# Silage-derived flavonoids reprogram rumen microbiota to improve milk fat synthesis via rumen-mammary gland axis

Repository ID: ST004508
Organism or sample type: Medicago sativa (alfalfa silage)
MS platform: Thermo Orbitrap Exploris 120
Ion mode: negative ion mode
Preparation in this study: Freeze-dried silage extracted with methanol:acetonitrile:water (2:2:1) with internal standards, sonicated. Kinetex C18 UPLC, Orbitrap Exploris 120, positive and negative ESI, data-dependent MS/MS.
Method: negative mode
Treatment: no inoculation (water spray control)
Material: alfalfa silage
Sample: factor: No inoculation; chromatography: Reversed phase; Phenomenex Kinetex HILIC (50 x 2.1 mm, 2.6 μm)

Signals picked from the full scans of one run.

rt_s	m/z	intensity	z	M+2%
178	336.0168	2.7e6	1	-
178	177.0186	1.5e6	-	-
178	454.2064	1.2e6	-	-
178	602.2298	1.0e6	-	-
179	389.0065	4.6e6	1	-
179	540.1602	3.7e6	-	-
179	359.1481	3.4e6	-	-
179	374.1221	3.3e6	1	-
179	677.2434	3.2e6	1	-
179	379.0651	3.2e6	-	-
179	288.1439	2.5e6	-	-
179	201.1025	2.2e6	-	-
179	305.0769	1.8e6	-	-
179	507.1966	1.6e6	-	-
179	373.0911	1.1e6	-	-
179	299.0870	9.8e5	-	-
179	347.1230	9.8e5	-	-
179	596.1900	8.3e6	1	9
179	387.1069	6.9e6	1	-
179	261.0869	6.4e6	1	-
179	264.1262	5.0e6	-	-
179	340.0780	3.7e6	2	-
179	681.1641	3.3e6	-	-
179	1003.6975	3.1e6	2	-
179	703.1335	2.9e6	1	-
179	516.2218	2.5e6	1	-
179	595.1659	2.5e6	-	-
179	269.0441	2.4e6	-	-
179	231.0766	2.4e6	-	-
179	361.1271	1.4e6	-	-
179	488.0949	1.3e6	-	-
179	205.1223	1.2e6	-	-
179	467.0603	1.1e6	-	-
179	248.0913	1.1e6	-	-
179	555.2192	1.1e6	-	-
179	637.1380	1.0e6	-	-
179	363.1651	1.0e6	-	-
179	139.0757	1.0e6	-	-
179	682.2339	9.8e5	-	-
179	565.1556	6.8e6	1	-
179	299.1598	5.1e6	1	-
179	988.1905	2.8e6	2	-
179	527.2841	2.8e6	-	-
179	283.1303	2.7e6	-	-
179	512.1648	2.3e6	1	-
179	321.1180	2.2e6	-	-
179	242.1025	2.2e6	-	-
179	277.0817	1.8e6	-	-
179	318.1366	1.8e6	-	-
179	225.0393	1.3e6	-	-
179	475.1339	1.3e6	-	-
179	495.3152	1.2e6	-	-
179	637.1747	1.2e6	-	-
179	310.1491	9.7e5	-	-
180	431.0964	4.0e6	1	-
180	361.0547	3.8e6	-	-
180	569.2026	2.5e6	1	-
180	487.1694	2.2e6	-	-
180	535.1806	1.7e6	1	-
180	174.0551	1.6e6	-	-
180	601.1529	1.3e6	-	-
180	945.6934	1.1e6	2	-
180	445.2423	1.1e6	-	-
180	475.1707	9.9e5	-	-
180	357.0961	4.3e6	1	-
180	697.1961	2.7e6	1	-
180	548.2262	1.9e6	-	-
180	288.1804	1.9e6	-	-
180	443.1068	1.3e6	-	-
180	445.1120	1.2e6	-	-
180	209.0809	1.1e6	-	-
180	179.1068	1.1e6	-	-
180	239.0549	1.1e6	-	-
180	215.0816	1.0e6	-	-
180	973.6877	9.9e5	-	-
181	253.0705	4.4e6	1	-
181	178.9976	3.2e6	-	-
181	436.0810	2.9e6	2	-
181	285.1338	2.9e6	-	-
181	793.3370	2.6e6	1	-
181	437.0496	1.8e6	-	-
181	305.1592	1.5e6	-	-
181	873.1696	1.2e6	-	-
181	244.0817	1.2e6	-	-
181	465.1016	1.1e6	-	-
181	362.1261	1.1e6	-	-
181	379.1605	1.1e6	-	-
181	689.1695	1.1e6	-	-
181	449.1430	9.9e5	-	-
181	667.3057	9.6e5	-	-
181	543.1600	9.6e5	-	-
181	819.2318	6.3e6	1	13
181	377.2163	5.0e6	1	-
181	364.1973	4.3e6	-	-
181	329.0897	3.8e6	-	-
181	563.2688	3.0e6	-	-
181	985.2937	2.6e6	1	-
181	494.1549	2.1e6	-	-
181	346.1854	1.7e6	-	-
181	302.1593	1.6e6	-	-
181	99.0083	1.6e6	-	-
181	221.0446	1.5e6	-	-
181	178.0264	1.4e6	-	-
181	541.1624	1.3e6	-	-
181	593.1866	1.2e6	-	-
181	625.2114	1.1e6	-	-
181	119.0497	1.1e6	-	-
181	291.1802	1.0e6	-	-
181	199.0967	4.9e6	-	-
181	346.1312	4.6e6	1	-
181	153.0100	4.0e6	-	-
181	303.0980	3.0e6	-	-
181	311.0573	2.4e6	2	-
181	153.0084	1.9e6	-	-
181	327.0858	1.9e6	-	-
181	283.1175	1.7e6	-	-
181	539.2247	1.7e6	-	-
181	303.1434	1.2e6	-	-
181	339.0853	1.1e6	-	-
181	219.0918	1.1e6	-	-
181	709.2700	1.0e6	-	-
181	207.0653	1.0e6	-	-
182	491.1748	6.3e6	1	-
182	320.1523	1.9e6	-	-
182	495.1150	1.6e6	-	-
182	433.1487	1.5e6	-	-
182	377.1807	1.3e6	-	-
182	401.1078	1.2e6	-	-
182	223.0808	9.6e5	-	-
182	245.1380	6.8e6	1	-
182	331.0445	5.6e6	1	-
182	492.1436	4.7e6	2	-
182	331.2112	4.0e6	-	-
182	783.3836	2.2e6	1	-
182	225.1485	2.2e6	-	-
182	307.0916	1.8e6	-	-
182	558.2472	1.1e6	-	-
182	345.1433	1.0e6	-	-
182	222.0876	9.7e5	-	-
182	237.1120	5.1e6	1	-
182	261.1250	3.6e6	-	-
182	615.1884	3.3e6	1	-
182	271.1902	2.9e6	-	-
182	523.1435	2.1e6	1	-
182	303.1338	1.9e6	-	-
182	359.1116	1.3e6	-	-
182	579.1350	1.2e6	-	-
182	251.0551	1.1e6	-	-
183	401.1225	3.8e6	1	-
183	266.1021	3.4e6	1	-
183	294.1333	2.8e6	-	-
183	507.6505	2.7e6	2	-
183	186.1127	2.5e6	-	-
183	287.1851	2.2e6	-	-
183	255.0398	2.2e6	-	-
183	211.0504	1.4e6	-	-
183	263.1223	9.9e5	-	-
183	255.1226	4.5e6	1	-
183	591.1233	2.0e6	1	-
183	394.1070	2.0e6	2	-
183	303.0496	1.8e6	-	-
183	258.1335	9.6e5	-	-
183	261.1695	5.6e6	1	-
183	419.1328	5.4e6	1	-
183	433.1696	4.2e6	1	-
183	843.1588	3.1e6	1	-
183	87.6924	2.6e6	-	-
183	253.1063	2.1e6	-	-
183	494.1054	1.4e6	-	-
183	603.0755	1.4e6	-	-
183	509.5928	1.4e6	-	-
183	693.2768	1.4e6	-	-
183	483.1527	1.3e6	-	-
183	343.0925	1.3e6	-	-
183	252.0917	1.2e6	-	-
183	340.5801	1.1e6	-	-
183	391.1748	1.0e6	-	-
183	331.0922	1.0e6	-	-
183	187.0968	1.0e6	-	-
183	479.6015	9.6e5	-	-
184	507.1487	6.0e6	1	-
184	109.0289	5.2e6	-	-
184	373.1387	3.5e6	1	-
184	135.0081	3.4e6	-	-
184	273.0392	2.8e6	-	-
184	1015.3048	1.9e6	-	-
184	303.0882	1.6e6	-	-
184	513.1960	7.9e6	1	-
184	494.0862	7.6e6	2	-
184	359.0780	4.9e6	1	-
184	383.0783	3.5e6	2	-
184	751.2945	2.6e6	1	-
184	767.1646	2.4e6	1	-
184	307.0447	2.1e6	-	-
184	541.1699	1.3e6	-	-
184	805.2156	1.3e6	-	-
184	185.1174	1.2e6	-	-
184	311.0759	1.1e6	-	-
184	491.1172	1.1e6	-	-
184	422.1196	1.0e6	-	-
